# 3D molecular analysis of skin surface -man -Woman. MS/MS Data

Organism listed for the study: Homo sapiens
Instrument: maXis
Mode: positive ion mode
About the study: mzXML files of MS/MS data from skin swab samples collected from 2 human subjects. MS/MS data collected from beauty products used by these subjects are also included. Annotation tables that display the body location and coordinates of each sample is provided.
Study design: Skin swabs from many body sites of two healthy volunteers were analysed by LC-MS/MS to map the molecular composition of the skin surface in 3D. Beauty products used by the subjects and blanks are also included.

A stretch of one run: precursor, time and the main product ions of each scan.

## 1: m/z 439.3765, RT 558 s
133.9783 4
135.0007 3
135.9153 4
140.1428 4
158.9607 3
196.2016 2
236.8831 2
270.9834 4
296.9945 3
299.3622 6
317.9926 4
320.8593 2
340.2508 4
351.1288 3
357.1357 3
358.6530 3
372.3722 5
372.9792 4
385.1255 3
396.0394 3
396.4236 3
398.6814 4
408.1786 4
426.8008 4
427.0887 3
432.9818 2
436.4049 3
436.8998 5
437.2350 16
437.3741 3
437.4116 5
437.4791 4
439.3746 100

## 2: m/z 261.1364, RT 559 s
122.8957 75
155.8473 92
165.1956 48
187.8871 18
194.1054 100
194.8853 45
209.1504 67
259.0775 63
259.1131 65

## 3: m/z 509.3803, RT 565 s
158.9608 27
189.1304 32
306.8969 18
306.9820 22
317.1061 18
331.1864 19
366.2000 19
371.8158 15
374.9074 7
380.9232 31
387.1123 28
401.2607 20
413.2646 25
425.1623 16
426.2709 17
441.2118 12
441.2954 18
453.7905 14
461.3979 15
467.7892 23
475.2999 23
490.4654 12
493.9401 24
507.2038 18
507.3315 66
507.4369 27
507.7911 27
509.3819 100

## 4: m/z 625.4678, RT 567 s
128.9496 15
135.0016 22
158.9659 13
218.9121 17
219.0564 18
226.9523 14
265.9588 19
269.2142 21
277.2570 22
288.9154 14
313.3186 15
352.8958 15
355.9448 15
357.0044 17
372.9102 13
373.2485 13
385.2390 16
395.8298 17
408.0422 15
420.9100 15
425.9341 13
439.3786 13
447.9044 22
471.3297 15
475.0786 15
488.7613 13
510.8587 13
541.2778 13
561.4123 15
585.2991 12
622.4499 27
622.5016 15
623.3646 39
623.4404 16
623.5646 15
625.4639 100

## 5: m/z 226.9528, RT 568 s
90.9739 34
98.9605 18
112.0491 3
115.9651 24
116.9272 24
135.8948 26
139.9874 33
143.9592 21
143.9902 22
158.0963 24
158.9637 100
161.9733 31
169.0883 26
180.0997 23
182.0868 31
197.1026 21
200.8422 28
204.0276 22
214.0223 22

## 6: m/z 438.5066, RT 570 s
82.9096 15
162.1988 13
226.9552 18
240.0793 13
240.2736 21
242.2788 21
242.3057 21
243.2876 20
261.0742 14
268.0269 12
270.3222 20
284.8032 11
299.1385 23
304.9768 19
322.8730 11
327.0992 12
350.2047 20
372.9716 11
405.2249 15
421.1952 5
424.4484 11
435.9146 11
436.2679 17
438.5001 100

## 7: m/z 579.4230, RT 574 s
95.0833 7
104.9094 9
164.9204 21
165.1087 6
210.9306 19
226.9556 6
238.0732 7
242.9185 6
265.9599 7
270.9803 7
277.0483 6
294.9405 8
308.2980 7
308.8814 7
313.3044 6
317.1841 9
325.1515 7
337.3133 6
345.1952 7
395.9010 6
433.4088 7
443.1326 6
445.8808 6
445.9648 8
492.2873 10
506.2586 6
530.2823 7
542.9273 7
550.7268 7
573.3196 6
575.8957 6
576.2587 7
576.3781 7
576.9883 6
577.3828 7
579.4247 100

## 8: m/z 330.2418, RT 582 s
131.1462 5
174.0905 39
191.0618 28
205.8506 33
215.0918 8
226.0444 36
230.9931 33
265.9551 33
271.1437 28
289.0975 31
289.1551 56
310.3064 30
315.1772 27
328.1722 30
330.2407 100

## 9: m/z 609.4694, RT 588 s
109.1047 14
135.0017 35
157.0970 13
227.1960 13
243.1170 12
250.1174 12
253.2249 13
256.2350 10
265.0185 13
267.9944 16
270.9775 27
273.9598 12
281.2644 15
283.2538 12
285.0182 16
323.2953 14
338.9574 21
341.0113 14
355.0710 13
362.9166 12
386.9948 11
393.2564 15
401.9268 12
404.9171 24
406.0828 11
406.9565 19
415.9107 18
437.3203 19
474.9436 11
498.9062 13
569.4142 12
606.2192 13
607.3904 15
607.4901 11
607.6923 15
609.4686 100

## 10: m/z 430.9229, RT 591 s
90.9759 6
126.8543 11
158.9624 11
166.9628 10
182.0950 8
189.0868 6
216.8383 9
226.9525 100
228.9595 10
229.0529 5
269.1360 7
294.9420 31
296.9886 6
309.2723 10
311.2919 29
312.2954 16
313.3011 6
360.9372 7
361.1035 7
362.9273 42
364.8951 8
364.9256 6
387.2652 6
393.4303 8
397.2328 11
410.4499 10
411.4261 7
428.3047 14
428.3610 6
429.2181 6
429.3235 29
430.9182 6

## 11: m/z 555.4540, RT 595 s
158.9682 11
184.8861 7
186.8900 11
226.9516 14
227.1950 9
270.9801 11
280.9706 7
282.3132 12
284.9475 13
300.3547 13
302.2788 12
332.9595 13
333.9407 8
337.8542 10
347.1537 6
353.0259 7
362.9263 9
371.2325 6
374.8956 6
441.3243 9
455.2497 6
461.3762 6
465.2442 9
512.2806 9
527.2755 6
547.1641 6
551.3571 7
552.3481 14
552.6266 9
553.2794 7
553.3677 11
553.4071 6
553.4432 8
553.4947 8
553.6211 10
555.4573 100

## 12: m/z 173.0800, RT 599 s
78.8913 9
107.9663 7
118.9652 8
128.1507 3
146.0751 7
146.0944 8
159.1012 7
164.0567 7
169.1063 8
173.0779 100

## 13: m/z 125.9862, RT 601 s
95.0212 20
104.0306 16
106.9391 16
108.0078 16
109.0673 16
110.9773 19
115.0284 22
117.0413 22
117.1426 6
117.9560 18
123.8618 6
123.9615 17
124.0846 100

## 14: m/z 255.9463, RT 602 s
95.9235 100
177.9376 8
196.0540 90
197.1031 69
211.9429 27
213.1382 56

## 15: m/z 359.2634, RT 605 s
120.0052 13
145.0620 6
171.0243 5
173.0525 8
174.0882 31
191.0208 13
203.1047 14
204.1157 16
209.0757 16
214.9871 12
230.9118 6
231.0920 13
245.1007 14
248.1102 14
249.1018 13
259.0812 12
271.1244 11
274.8432 7
287.0713 12
288.9220 11
289.1268 22
312.9769 14
313.8612 3
314.9339 14
317.0742 11
317.1522 6
326.1821 9
339.8656 13
347.1797 8
348.1767 18
351.1588 10
357.1263 16
357.1509 24
357.2562 3
359.2626 100

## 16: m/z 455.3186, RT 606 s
213.0452 14
216.9406 12
222.0709 14
233.9701 21
242.9369 16
303.0509 20
313.2056 11
320.8878 19
328.9084 9
331.2079 20
331.8529 20
371.2517 26
413.2725 18
414.2723 13
415.2856 15
419.2532 24
427.8869 12
430.6701 10
437.2493 17
452.2104 14
452.5264 12
452.8073 20
453.2647 19
453.5317 11
453.7479 24
455.3157 100
